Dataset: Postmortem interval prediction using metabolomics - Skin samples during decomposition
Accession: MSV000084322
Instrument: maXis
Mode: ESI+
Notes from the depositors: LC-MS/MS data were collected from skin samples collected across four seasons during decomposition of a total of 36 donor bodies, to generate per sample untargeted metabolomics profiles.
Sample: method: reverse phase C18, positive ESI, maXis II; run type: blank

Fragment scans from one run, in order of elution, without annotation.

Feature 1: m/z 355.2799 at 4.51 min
Mass|Int.
105.0376|100
149.0508|57
164.0822|45
225.0543|73
267.0526|58
273.0625|24
313.0171|22
313.0721|39
331.2454|45
334.0782|14
353.0703|43
353.1479|67
353.1733|43
353.2178|44

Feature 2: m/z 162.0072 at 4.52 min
Mass|Int.
81.0627|53
105.0234|100
119.0494|48

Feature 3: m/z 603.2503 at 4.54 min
Mass|Int.
215.0237|10
233.0611|7
233.0841|15
261.1064|27
262.1104|14
265.1409|8
291.1098|9
337.0442|21
339.2201|12
351.0634|9
365.0869|11
365.1378|100
366.0721|9
366.1335|21
367.1269|9
408.0682|15
409.0570|15
512.9142|9

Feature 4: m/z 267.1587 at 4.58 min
Mass|Int.
95.0887|100
211.0885|74
214.9855|54
231.0429|67
245.0209|86
249.1345|61
249.1539|35
249.1910|46
249.2131|76
250.1880|81
251.2062|19
263.0234|39
265.1285|75

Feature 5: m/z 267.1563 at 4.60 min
Mass|Int.
105.0332|15
151.0989|12
222.0972|11
249.1010|15
249.1459|29
249.1932|16
261.0625|14
265.1475|14
267.1543|100

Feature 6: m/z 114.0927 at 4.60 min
Mass|Int.
95.0825|17
114.0933|100

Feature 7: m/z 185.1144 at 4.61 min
Mass|Int.
124.0853|4
125.1392|9
139.1517|7
144.0724|8
149.1002|10
159.9741|6
163.1167|13
185.1139|100

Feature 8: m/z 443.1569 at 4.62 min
Mass|Int.
199.0444|8
233.0337|3
233.0780|100
234.0839|15
235.0845|5
322.9550|12
365.1415|13
382.9432|9
389.1635|11
402.0544|10
407.1554|9
423.1652|7
439.4574|8

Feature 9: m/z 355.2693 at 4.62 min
Mass|Int.
151.0865|54
160.9411|44
181.0749|71
222.0561|49
229.0858|64
245.0329|78
279.2161|56
289.1708|73
293.1880|100
295.0486|93
309.1623|54
314.3004|59
331.2943|64

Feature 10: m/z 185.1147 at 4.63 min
Mass|Int.
95.0881|11
105.0375|15
111.0631|12
119.0063|10
120.0500|9
127.0943|8
137.0000|6
165.8586|4
185.1129|100

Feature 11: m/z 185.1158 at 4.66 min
Mass|Int.
102.0679|7
109.0648|4
159.9683|8
162.0004|8
163.1164|7
166.1010|9
167.0918|5
185.1138|100

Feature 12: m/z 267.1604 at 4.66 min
Mass|Int.
96.0945|25
107.0487|70
123.0898|75
165.0662|32
171.0233|97
173.2172|51
209.0770|100
233.0736|44
245.0669|93
249.1102|82
263.0254|97
